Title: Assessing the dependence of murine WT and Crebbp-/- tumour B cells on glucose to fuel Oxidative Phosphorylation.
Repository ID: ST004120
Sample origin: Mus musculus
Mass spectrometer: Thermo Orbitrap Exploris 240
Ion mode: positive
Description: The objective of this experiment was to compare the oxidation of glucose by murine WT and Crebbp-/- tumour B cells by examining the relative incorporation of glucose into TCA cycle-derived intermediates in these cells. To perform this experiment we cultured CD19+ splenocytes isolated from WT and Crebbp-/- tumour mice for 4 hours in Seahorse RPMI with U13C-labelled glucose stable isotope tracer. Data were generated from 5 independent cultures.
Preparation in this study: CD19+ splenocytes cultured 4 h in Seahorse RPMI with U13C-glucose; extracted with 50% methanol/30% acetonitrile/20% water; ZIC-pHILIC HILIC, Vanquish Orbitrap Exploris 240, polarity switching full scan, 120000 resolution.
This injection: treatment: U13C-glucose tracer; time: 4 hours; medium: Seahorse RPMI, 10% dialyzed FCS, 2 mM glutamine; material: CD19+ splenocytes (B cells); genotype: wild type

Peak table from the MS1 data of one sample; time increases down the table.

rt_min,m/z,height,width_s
6.83,104.068,5.9e4,11
6.83,515.987,4.9e4,35
6.85,211.088,1.7e5,11
6.85,259.092,6.9e4,10
6.86,180.087,1.4e5,13
6.86,290.123,9.3e4,57
6.86,340.123,6.9e4,37
6.86,191.111,6.4e4,39
6.86,255.232,5.3e4,129
6.86,405.173,4.9e4,37
6.86,300.202,4.2e4,19
6.88,212.088,5.2e5,24
6.88,656.253,1.7e5,34
6.88,578.274,1.4e5,65
6.88,104.068,7.7e4,13
6.88,366.211,5.9e4,77
6.88,100.074,5.0e4,49
6.88,171.108,4.5e4,12
6.88,240.171,4.4e4,56
6.89,264.109,4.9e4,7
6.89,148.060,4.6e4,43
6.91,385.129,5.0e4,8
6.91,299.258,4.8e4,45
6.91,228.232,4.5e4,30
6.91,139.050,4.3e4,38
6.91,211.133,4.3e4,27
6.91,200.128,4.0e4,41
6.93,98.071,1.5e5,4
6.93,370.186,5.0e4,25
6.94,486.281,1.7e5,38
6.94,256.059,8.5e4,27
6.94,401.195,8.5e4,25
6.94,275.091,4.1e4,32
6.96,212.089,5.0e5,26
6.96,383.205,6.1e4,51
6.96,550.709,6.1e4,27
6.96,596.217,4.2e4,11
6.97,213.148,7.1e4,57
6.99,166.975,6.0e4,28
6.99,645.127,5.6e4,30
6.99,128.954,5.1e4,25
6.99,402.144,4.2e4,29
7.00,171.149,2.8e5,40
7.00,434.039,1.0e5,39
7.00,205.068,8.1e4,9
7.00,445.666,7.5e4,7
7.00,158.081,5.6e4,89
7.00,547.701,4.8e4,16
7.00,110.060,4.3e4,66
7.02,425.179,1.6e5,42
7.02,467.147,8.9e4,11
7.02,248.113,7.4e4,10
7.02,252.049,6.0e4,11
7.02,250.042,5.5e4,29
7.02,335.158,5.1e4,35
7.02,149.060,5.0e4,66
7.02,137.984,4.8e4,13
7.04,424.187,2.3e5,61
7.04,336.612,9.8e4,36
7.04,168.077,5.1e4,12
7.04,296.052,4.6e4,18
7.05,290.035,1.2e5,26
7.07,171.149,3.0e5,566
7.07,173.117,4.6e4,46
7.08,291.069,2.1e5,33
7.08,212.034,7.4e4,24
7.08,96.957,4.5e4,26
7.10,461.130,7.6e4,20
7.10,317.154,7.4e4,43
7.10,657.256,4.6e4,35
7.10,229.143,4.0e4,13
7.11,339.621,2.3e5,36
7.11,400.888,5.4e4,16
7.11,447.691,4.1e4,45
7.11,123.040,4.0e4,32
7.13,416.028,8.3e4,37
7.13,263.074,4.7e4,15
7.14,212.090,5.4e5,13
7.14,461.139,9.9e4,28
7.14,442.156,7.1e4,26
7.14,252.049,4.9e4,15
7.14,275.104,4.5e4,11
7.16,382.201,3.5e5,55
7.16,102.055,3.1e5,11
7.16,74.060,2.2e5,23
7.16,220.133,9.7e4,94
7.16,340.619,7.4e4,4
7.16,227.164,6.7e4,119
7.17,241.130,3.1e5,8
7.17,193.095,1.5e5,29
7.17,126.055,5.6e4,13
7.17,130.086,5.2e4,110
7.17,375.117,4.2e4,7
7.17,237.076,4.0e4,44
7.19,250.051,7.6e5,34
7.19,331.153,6.3e4,11
7.19,579.278,4.7e4,45
7.19,175.108,4.4e4,12
7.21,405.200,3.3e5,33
7.21,436.126,7.7e4,8
7.21,189.124,5.4e4,7
7.21,370.186,4.8e4,11
7.21,201.112,4.4e4,62
7.21,240.123,4.0e4,47
7.22,224.128,1.0e5,104
7.22,216.066,9.8e4,25
7.22,309.181,4.1e4,31
7.24,276.192,3.2e5,11
7.24,487.279,1.2e5,8
7.24,176.092,9.9e4,37
7.24,236.081,6.7e4,17
7.24,324.110,5.8e4,11
7.24,209.069,5.3e4,26
7.24,226.993,4.5e4,56
7.24,184.992,4.3e4,10
7.24,496.421,4.0e4,22
7.25,102.128,7.0e5,9
7.25,236.073,2.9e5,29
7.25,365.207,2.4e5,497
7.25,209.073,7.6e4,16
7.25,241.216,7.3e4,28
7.25,616.177,5.2e4,39
7.25,427.154,4.4e4,35
7.27,132.066,3.5e5,4
7.27,195.121,2.4e5,132
7.27,191.103,9.9e4,10
7.27,244.118,7.0e4,72
7.27,291.640,5.9e4,21
7.27,235.077,5.3e4,24
7.27,280.092,4.2e4,10
7.28,570.180,3.5e5,6
7.28,381.074,1.2e5,5
7.28,406.203,6.9e4,33
7.28,421.174,4.6e4,35
7.28,587.249,4.3e4,20
7.30,169.986,2.3e5,6
7.30,506.088,8.5e4,4
7.30,574.095,6.5e4,9
7.30,695.195,6.0e4,5
7.30,579.111,5.9e4,8
7.30,350.052,4.1e4,5
7.32,484.107,5.9e5,6
7.32,500.071,1.2e5,5
7.32,524.135,9.0e4,6
7.32,295.001,8.2e4,5
7.32,486.102,8.1e4,9
7.32,673.213,6.9e4,13
7.32,313.047,6.7e4,11
7.32,546.614,6.6e4,6
7.32,239.201,5.1e4,24
7.32,184.097,4.0e4,12
7.33,398.033,6.8e5,17
7.33,413.998,2.9e5,17
7.33,462.125,2.3e5,18
7.33,609.121,1.8e5,6
7.33,481.098,9.0e4,5
7.33,126.018,6.6e4,7
7.33,671.629,6.1e4,7
7.33,96.064,5.3e4,149
7.33,106.075,4.5e4,38
7.35,212.089,5.1e5,29
7.35,587.139,3.5e5,16
7.35,859.151,2.5e5,16
7.35,349.118,1.3e5,34
7.35,525.043,1.1e5,14
7.35,174.087,1.0e5,15
7.35,194.102,9.9e4,60
7.35,273.019,9.6e4,6
7.35,837.168,8.7e4,13
7.35,691.099,8.0e4,12
7.35,212.110,7.2e4,19
7.35,545.030,6.2e4,4
7.35,664.028,5.5e4,12
7.35,154.044,5.3e4,13
7.35,72.081,4.8e4,29
7.35,229.118,4.4e4,17
7.35,211.133,4.0e4,16
7.36,712.154,3.0e5,14
7.36,628.592,9.5e4,13
7.36,753.607,6.5e4,10
7.36,315.123,6.0e4,99
7.36,813.637,5.9e4,6
7.36,586.057,5.4e4,4
7.36,168.113,4.1e4,41
7.38,212.084,1.6e5,6
7.38,401.248,1.5e5,493
7.38,332.517,1.0e5,11
7.38,212.107,9.9e4,13
7.38,520.039,9.0e4,9
7.38,370.234,8.6e4,107
7.38,811.159,8.0e4,7
7.38,586.554,7.5e4,9
7.38,104.073,7.0e4,13
7.38,650.059,6.8e4,10
7.38,708.092,6.7e4,6
7.38,648.564,5.8e4,10
7.38,583.546,5.7e4,6
7.38,593.538,5.6e4,7
7.38,265.166,4.7e4,9
7.39,212.102,6.8e5,38
7.39,768.122,2.4e5,6
7.39,775.073,2.0e5,13
7.39,697.101,1.9e5,6
7.39,699.579,1.6e5,9
7.39,316.162,1.3e5,64
7.39,824.594,1.1e5,5
7.39,770.600,1.0e5,6
7.39,643.108,9.9e4,9
7.39,196.080,8.4e4,17
7.39,302.139,7.4e4,26
7.39,762.087,7.1e4,6
7.39,167.049,7.1e4,9
7.39,396.023,6.5e4,10
7.39,833.107,6.5e4,4
7.39,479.115,6.4e4,13
7.39,878.621,5.6e4,7
7.39,656.046,5.3e4,9
7.39,813.106,5.0e4,6
7.39,197.154,4.9e4,25
7.39,202.107,4.7e4,49
7.39,751.129,4.6e4,8
7.41,164.143,4.3e5,76
7.41,876.110,3.5e5,8
7.41,518.093,3.4e5,11
7.41,830.629,1.2e5,5
7.41,768.623,9.9e4,6
7.41,822.115,9.1e4,4
7.41,893.137,9.0e4,8
7.41,127.020,7.9e4,16
7.41,854.196,7.8e4,10
7.41,713.156,7.3e4,13
7.41,387.036,7.1e4,10
7.41,157.097,6.6e4,63
7.41,520.088,6.0e4,9
7.41,770.070,5.3e4,6
7.41,634.594,5.1e4,6
7.41,172.152,4.9e4,53
7.41,831.130,4.7e4,6
7.41,729.144,4.4e4,5
7.41,170.129,4.0e4,24
7.42,212.089,7.0e5,21
7.42,143.049,4.6e5,10
7.42,132.067,4.4e5,5
7.42,751.096,4.1e5,8
7.42,395.025,2.2e5,10
7.42,507.110,1.4e5,7
7.42,637.072,1.4e5,8
7.42,457.532,1.1e5,8
7.42,108.011,1.1e5,9
7.42,898.092,1.0e5,8
7.42,645.054,9.3e4,8
7.42,114.055,9.2e4,14
7.42,188.092,8.4e4,90
7.42,707.562,8.3e4,6
7.42,894.136,8.2e4,5
7.42,632.125,7.6e4,8
7.42,887.102,7.5e4,4
7.42,688.589,7.1e4,6
7.42,583.048,6.4e4,7
7.42,252.036,5.7e4,11
7.42,835.585,5.7e4,7
7.42,565.188,5.1e4,9
7.42,570.458,4.8e4,6
7.44,86.060,7.8e5,25
7.44,648.063,3.7e5,12
7.44,213.092,2.1e5,85
7.44,127.021,1.7e5,8
7.44,337.110,1.7e5,19
7.44,585.555,1.1e5,11
7.44,212.052,1.0e5,20
7.44,710.570,8.5e4,10
7.44,714.150,7.5e4,11
7.44,393.078,7.1e4,12
7.44,366.133,7.1e4,11
7.44,625.584,6.6e4,9
7.44,126.026,6.4e4,6
7.44,225.123,6.1e4,40
7.44,514.276,6.1e4,6
7.44,776.076,6.0e4,9
7.44,700.080,5.6e4,7
7.44,771.068,4.7e4,5
7.44,604.130,4.6e4,8
7.44,380.174,4.1e4,64
7.44,213.185,4.0e4,9
7.45,212.089,5.8e5,26
7.45,270.010,2.6e5,12
7.45,98.071,2.3e5,4
7.45,85.076,1.4e5,8
7.45,126.019,1.4e5,9
7.45,212.137,1.1e5,16
7.45,212.054,7.4e4,22
7.45,589.135,7.1e4,16
7.45,243.134,5.6e4,24
7.45,195.138,5.2e4,125
7.47,523.048,5.9e5,15
7.47,213.101,2.2e5,10
7.47,582.547,1.0e5,10
7.47,469.198,1.0e5,9
7.47,327.008,1.0e5,104
7.47,637.573,7.8e4,9
7.47,566.085,7.2e4,12
7.47,226.994,5.8e4,21
7.47,223.116,5.6e4,28
7.47,333.169,4.9e4,9
7.47,399.037,4.3e4,16
7.48,261.120,5.8e5,10
7.48,186.124,3.4e5,24
7.48,336.087,1.5e5,8
7.48,362.084,1.3e5,10
7.48,198.124,9.8e4,60
7.48,400.029,9.7e4,17
7.48,163.075,7.9e4,61
7.48,169.097,7.0e4,18
7.48,795.060,6.8e4,7
7.48,816.114,6.1e4,6
7.48,284.107,5.7e4,8
7.48,449.052,5.7e4,7
7.48,158.154,4.9e4,47
7.48,212.143,4.6e4,9
7.48,89.071,4.5e4,60
7.48,229.143,4.0e4,13
7.50,438.061,2.0e5,8
7.50,330.010,1.3e5,18
7.50,481.098,8.7e4,8
7.50,539.013,8.7e4,15
7.50,671.629,6.7e4,7
7.50,563.076,6.2e4,11
7.50,546.614,5.5e4,7
7.50,114.066,5.4e4,21
7.50,545.030,5.2e4,7
7.51,734.136,2.1e5,7
7.51,245.107,8.5e4,11
7.51,475.067,7.9e4,7
7.51,861.148,6.8e4,16
7.51,419.316,5.4e4,27
7.51,288.984,5.3e4,17
7.51,574.067,4.8e4,8
7.51,316.285,4.4e4,8
7.53,230.096,5.3e5,9
7.53,212.103,5.1e5,4
7.53,148.004,4.4e5,23
7.53,215.094,2.7e5,12
7.53,343.164,2.4e5,8
7.53,212.105,2.0e5,19
7.53,420.015,1.2e5,8
7.53,405.190,6.7e4,59
7.53,186.106,5.3e4,9
7.53,174.112,4.5e4,86
7.53,163.978,4.5e4,6
7.53,447.692,4.2e4,17
7.53,266.139,4.0e4,10
7.55,484.107,6.2e5,9
7.55,133.074,2.2e5,9
7.55,280.092,1.8e5,7
7.55,441.184,1.0e5,8
7.55,313.047,9.9e4,10
7.55,295.001,7.5e4,12
7.55,166.086,4.5e4,15
7.55,175.108,4.5e4,19
7.55,316.982,4.3e4,9
7.55,372.319,4.3e4,26
7.55,420.161,4.1e4,6
7.56,169.986,3.2e5,11
7.56,500.071,1.3e5,9
7.56,506.088,1.2e5,9
7.56,204.995,1.1e5,25
7.56,406.203,9.5e4,16
7.56,695.195,8.9e4,8
7.56,492.089,6.1e4,7
7.56,175.133,5.9e4,24
7.56,235.077,5.7e4,20
7.56,435.980,5.6e4,6
7.56,232.112,5.6e4,68
7.56,185.117,5.3e4,8
7.56,561.141,5.0e4,5
7.56,329.280,4.8e4,9
7.56,197.117,4.2e4,16
7.56,522.053,4.2e4,7
7.56,185.960,4.2e4,13
7.56,370.186,3.9e4,20
7.58,132.080,2.1e5,7
7.58,246.022,1.2e5,17
7.58,524.135,1.0e5,7
7.58,350.053,7.8e4,7
7.58,209.073,6.8e4,10
7.58,527.143,6.4e4,8
7.58,310.966,5.2e4,8
7.58,436.126,4.1e4,6
7.59,245.150,8.1e4,129
7.59,397.039,5.7e4,11
7.59,203.961,5.5e4,11
7.59,209.979,4.5e4,7
7.59,416.083,4.4e4,11
7.59,432.590,4.3e4,4
7.61,192.138,2.4e5,97
7.61,359.092,1.5e5,12
7.61,375.057,7.1e4,12
7.61,102.091,4.9e4,33
7.61,586.144,4.7e4,15
7.61,507.672,4.2e4,6
